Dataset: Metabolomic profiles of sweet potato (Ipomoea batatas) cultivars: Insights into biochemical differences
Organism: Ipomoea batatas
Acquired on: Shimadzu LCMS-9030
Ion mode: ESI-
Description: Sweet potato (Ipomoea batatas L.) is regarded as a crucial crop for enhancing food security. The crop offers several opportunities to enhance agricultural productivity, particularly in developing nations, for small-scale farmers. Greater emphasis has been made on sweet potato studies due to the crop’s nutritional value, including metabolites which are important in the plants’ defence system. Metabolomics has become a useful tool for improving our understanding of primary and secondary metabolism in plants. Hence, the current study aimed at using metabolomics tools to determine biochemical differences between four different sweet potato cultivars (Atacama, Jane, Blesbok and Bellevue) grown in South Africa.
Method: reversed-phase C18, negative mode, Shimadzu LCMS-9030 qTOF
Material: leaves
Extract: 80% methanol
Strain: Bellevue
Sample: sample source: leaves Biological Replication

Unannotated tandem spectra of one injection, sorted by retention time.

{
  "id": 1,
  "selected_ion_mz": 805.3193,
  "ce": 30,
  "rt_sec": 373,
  "m_z": [128.949, 293.186, 397.133, 675.353],
  "int": [999, 89, 134, 85]
}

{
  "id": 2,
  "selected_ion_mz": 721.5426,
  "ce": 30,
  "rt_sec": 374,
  "m_z": [101.024, 119.035, 125.024, 161.045, 179.056, 235.082, 277.217, 287.078, 397.136, 415.146],
  "int": [50, 41, 51, 48, 54, 129, 579, 41, 999, 400]
}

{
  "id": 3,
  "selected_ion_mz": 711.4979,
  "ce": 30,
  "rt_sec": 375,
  "m_z": [101.025, 161.046, 235.082, 277.218, 305.088, 397.136, 415.146, 675.360],
  "int": [77, 50, 155, 342, 57, 999, 367, 82]
}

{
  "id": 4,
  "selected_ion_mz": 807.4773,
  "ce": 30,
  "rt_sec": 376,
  "m_z": [100.933, 130.944],
  "int": [619, 999]
}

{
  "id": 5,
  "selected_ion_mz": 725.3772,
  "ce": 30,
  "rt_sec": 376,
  "m_z": [237.085, 277.219, 278.219, 398.143, 399.144, 400.145, 401.144, 416.147, 418.154],
  "int": [439, 720, 498, 523, 999, 436, 535, 481, 608]
}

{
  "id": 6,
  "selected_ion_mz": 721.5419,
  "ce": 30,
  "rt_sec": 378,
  "m_z": [125.024, 161.045, 179.056, 235.082, 277.217, 397.136, 415.146],
  "int": [44, 45, 52, 120, 520, 999, 402]
}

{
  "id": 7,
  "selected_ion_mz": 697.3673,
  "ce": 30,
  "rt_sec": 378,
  "m_z": [161.045, 235.084, 253.218, 397.137, 415.145, 633.238, 665.264],
  "int": [100, 174, 396, 999, 334, 116, 85]
}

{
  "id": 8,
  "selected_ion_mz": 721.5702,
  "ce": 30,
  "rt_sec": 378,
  "m_z": [101.024, 161.045, 179.056, 235.083, 277.218, 305.088, 397.136, 415.146],
  "int": [42, 42, 53, 123, 571, 45, 999, 420]
}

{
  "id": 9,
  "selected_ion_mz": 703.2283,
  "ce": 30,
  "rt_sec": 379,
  "m_z": [539.204, 567.188, 571.188, 599.221, 657.220, 703.230],
  "int": [260, 210, 331, 523, 597, 999]
}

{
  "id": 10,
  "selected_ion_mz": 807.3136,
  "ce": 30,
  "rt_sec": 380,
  "m_z": [100.933, 130.944],
  "int": [561, 999]
}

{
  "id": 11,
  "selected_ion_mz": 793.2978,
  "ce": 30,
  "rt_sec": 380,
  "m_z": [116.928],
  "int": [999]
}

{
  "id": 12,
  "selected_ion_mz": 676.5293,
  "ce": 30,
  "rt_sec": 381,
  "m_z": [101.024, 102.028, 125.023, 143.034, 161.043, 179.056, 235.082, 236.089, 277.216, 278.222, 397.137, 398.140, 415.146, 416.151],
  "int": [174, 79, 166, 66, 114, 118, 211, 68, 722, 999, 789, 562, 355, 377]
}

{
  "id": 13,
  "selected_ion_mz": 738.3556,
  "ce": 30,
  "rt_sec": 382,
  "m_z": [248.688],
  "int": [999]
}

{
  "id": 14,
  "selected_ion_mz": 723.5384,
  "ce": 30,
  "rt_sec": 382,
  "m_z": [101.024, 113.025, 119.034, 125.024, 143.034, 161.045, 179.056, 235.083, 236.087, 237.086, 253.094, 277.217, 278.221, 279.225, 305.087, 306.092, 397.136, 398.139, 399.141, 415.147, 416.150, 417.151, 677.365],
  "int": [107, 103, 56, 91, 58, 66, 91, 165, 88, 51, 44, 624, 529, 312, 53, 40, 827, 937, 999, 352, 409, 421, 54]
}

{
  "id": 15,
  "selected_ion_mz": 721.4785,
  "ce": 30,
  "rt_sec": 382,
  "m_z": [101.024, 119.035, 161.045, 179.056, 235.082, 277.218, 397.136, 415.146],
  "int": [41, 42, 45, 48, 123, 549, 999, 405]
}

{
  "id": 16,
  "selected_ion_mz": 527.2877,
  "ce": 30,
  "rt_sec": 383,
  "m_z": [113.025, 249.059, 267.074, 277.217, 527.288],
  "int": [132, 100, 111, 999, 165]
}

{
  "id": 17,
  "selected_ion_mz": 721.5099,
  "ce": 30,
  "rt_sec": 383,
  "m_z": [101.024, 125.024, 161.045, 179.056, 235.082, 277.217, 397.136, 415.146],
  "int": [41, 41, 49, 53, 119, 516, 999, 402]
}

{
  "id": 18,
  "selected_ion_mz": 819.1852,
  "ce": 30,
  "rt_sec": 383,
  "m_z": [100.933, 130.944, 479.765],
  "int": [704, 999, 51]
}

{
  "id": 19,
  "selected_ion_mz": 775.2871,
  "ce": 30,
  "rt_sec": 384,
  "m_z": [208.958, 371.006, 373.029, 375.340, 387.002, 387.163, 441.172, 497.065, 508.273, 579.227, 729.223, 729.277, 739.268, 775.286],
  "int": [277, 279, 193, 130, 198, 751, 268, 174, 185, 206, 103, 498, 616, 999]
}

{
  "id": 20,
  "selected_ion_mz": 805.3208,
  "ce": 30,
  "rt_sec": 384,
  "m_z": [116.928, 128.950],
  "int": [373, 999]
}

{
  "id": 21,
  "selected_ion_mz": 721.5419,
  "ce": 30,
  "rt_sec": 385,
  "m_z": [125.024, 161.045, 179.056, 235.082, 277.217, 305.088, 397.136, 415.147],
  "int": [41, 47, 52, 115, 524, 46, 999, 378]
}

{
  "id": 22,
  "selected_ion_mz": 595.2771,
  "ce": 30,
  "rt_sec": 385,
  "m_z": [249.062, 277.218, 527.289],
  "int": [261, 933, 999]
}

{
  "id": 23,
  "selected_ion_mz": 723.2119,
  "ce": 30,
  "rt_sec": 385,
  "m_z": [101.023, 113.024, 119.034, 125.023, 143.034, 161.045, 179.056, 180.058, 235.082, 236.086, 237.089, 277.218, 278.220, 279.224, 287.075, 305.088, 397.136, 398.139, 399.140, 399.258, 415.146, 416.151, 417.152, 677.372, 723.212],
  "int": [57, 69, 77, 70, 89, 88, 47, 43, 162, 96, 70, 474, 479, 262, 62, 45, 728, 878, 999, 41, 229, 362, 459, 61, 93]
}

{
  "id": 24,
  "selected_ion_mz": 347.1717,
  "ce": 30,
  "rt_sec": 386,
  "m_z": [217.072, 285.137, 301.166],
  "int": [399, 207, 999]
}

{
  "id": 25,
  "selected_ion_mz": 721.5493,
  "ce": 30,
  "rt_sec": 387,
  "m_z": [119.034, 125.024, 161.045, 179.056, 235.083, 277.217, 397.136, 415.147],
  "int": [45, 40, 56, 46, 114, 522, 999, 428]
}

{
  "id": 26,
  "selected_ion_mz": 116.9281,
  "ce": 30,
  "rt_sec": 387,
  "m_z": [100.925],
  "int": [999]
}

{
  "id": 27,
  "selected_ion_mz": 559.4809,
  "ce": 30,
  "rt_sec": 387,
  "m_z": [253.093, 277.217],
  "int": [107, 999]
}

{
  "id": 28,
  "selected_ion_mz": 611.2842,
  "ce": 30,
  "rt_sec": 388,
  "m_z": [159.091],
  "int": [999]
}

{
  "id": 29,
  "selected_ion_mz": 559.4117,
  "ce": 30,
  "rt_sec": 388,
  "m_z": [253.093, 277.218],
  "int": [122, 999]
}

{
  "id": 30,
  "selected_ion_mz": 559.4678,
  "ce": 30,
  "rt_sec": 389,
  "m_z": [253.093, 277.218],
  "int": [113, 999]
}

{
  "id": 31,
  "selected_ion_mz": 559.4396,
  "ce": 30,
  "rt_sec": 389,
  "m_z": [253.093, 277.218],
  "int": [115, 999]
}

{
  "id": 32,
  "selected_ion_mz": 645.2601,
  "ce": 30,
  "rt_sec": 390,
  "m_z": [100.933, 130.944],
  "int": [999, 749]
}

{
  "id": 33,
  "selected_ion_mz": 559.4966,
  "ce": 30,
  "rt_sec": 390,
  "m_z": [253.093, 277.217],
  "int": [110, 999]
}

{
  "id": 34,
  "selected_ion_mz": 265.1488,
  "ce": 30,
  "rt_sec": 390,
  "m_z": [104.610, 265.148],
  "int": [294, 999]
}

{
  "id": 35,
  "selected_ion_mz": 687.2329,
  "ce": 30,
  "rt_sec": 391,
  "m_z": [540.059, 540.167, 554.180, 555.190, 555.658, 641.230, 642.233, 643.246, 687.231],
  "int": [45, 504, 104, 999, 40, 311, 86, 101, 477]
}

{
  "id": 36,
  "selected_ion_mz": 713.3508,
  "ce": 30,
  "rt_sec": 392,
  "m_z": [279.234, 397.136, 415.148, 713.345],
  "int": [290, 999, 256, 261]
}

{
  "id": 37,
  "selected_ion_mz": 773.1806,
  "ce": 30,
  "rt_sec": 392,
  "m_z": [100.933, 130.944],
  "int": [389, 999]
}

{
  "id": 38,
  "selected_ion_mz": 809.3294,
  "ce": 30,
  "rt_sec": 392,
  "m_z": [100.933, 130.944],
  "int": [834, 999]
}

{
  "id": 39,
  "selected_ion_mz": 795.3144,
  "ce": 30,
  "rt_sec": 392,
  "m_z": [116.928],
  "int": [999]
}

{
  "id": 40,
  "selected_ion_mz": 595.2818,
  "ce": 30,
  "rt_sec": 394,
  "m_z": [249.063, 277.218, 527.286],
  "int": [289, 635, 999]
}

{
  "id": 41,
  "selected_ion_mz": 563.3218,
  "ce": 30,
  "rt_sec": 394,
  "m_z": [225.009, 277.217, 278.221, 279.222, 295.250],
  "int": [59, 388, 999, 65, 47]
}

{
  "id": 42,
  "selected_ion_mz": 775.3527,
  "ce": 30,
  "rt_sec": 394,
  "m_z": [100.934, 130.944],
  "int": [174, 999]
}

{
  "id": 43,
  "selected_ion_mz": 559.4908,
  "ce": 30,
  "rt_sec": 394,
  "m_z": [253.093, 277.218, 277.327],
  "int": [111, 999, 41]
}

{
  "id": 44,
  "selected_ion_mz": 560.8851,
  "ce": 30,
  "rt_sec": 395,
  "m_z": [253.092, 254.097, 255.098, 277.217, 278.221, 278.329, 278.905, 279.224],
  "int": [66, 140, 130, 999, 939, 40, 46, 833]
}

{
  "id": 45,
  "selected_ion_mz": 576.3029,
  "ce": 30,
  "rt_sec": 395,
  "m_z": [576.257],
  "int": [999]
}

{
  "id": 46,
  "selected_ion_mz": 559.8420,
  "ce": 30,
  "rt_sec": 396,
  "m_z": [253.093, 254.097, 277.217, 278.221],
  "int": [134, 65, 663, 999]
}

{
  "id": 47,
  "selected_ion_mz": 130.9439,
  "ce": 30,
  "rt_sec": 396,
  "m_z": [100.934],
  "int": [999]
}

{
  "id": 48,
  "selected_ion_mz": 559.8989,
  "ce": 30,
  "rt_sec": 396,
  "m_z": [253.093, 254.096, 277.218, 278.221],
  "int": [103, 69, 591, 999]
}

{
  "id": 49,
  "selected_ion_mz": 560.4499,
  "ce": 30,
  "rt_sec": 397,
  "m_z": [253.093, 254.096, 277.217, 278.221],
  "int": [122, 53, 550, 999]
}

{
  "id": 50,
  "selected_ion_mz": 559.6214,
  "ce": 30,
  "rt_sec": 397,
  "m_z": [253.093, 277.217],
  "int": [106, 999]
}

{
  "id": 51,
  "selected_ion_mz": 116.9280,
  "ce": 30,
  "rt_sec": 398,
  "m_z": [100.925],
  "int": [999]
}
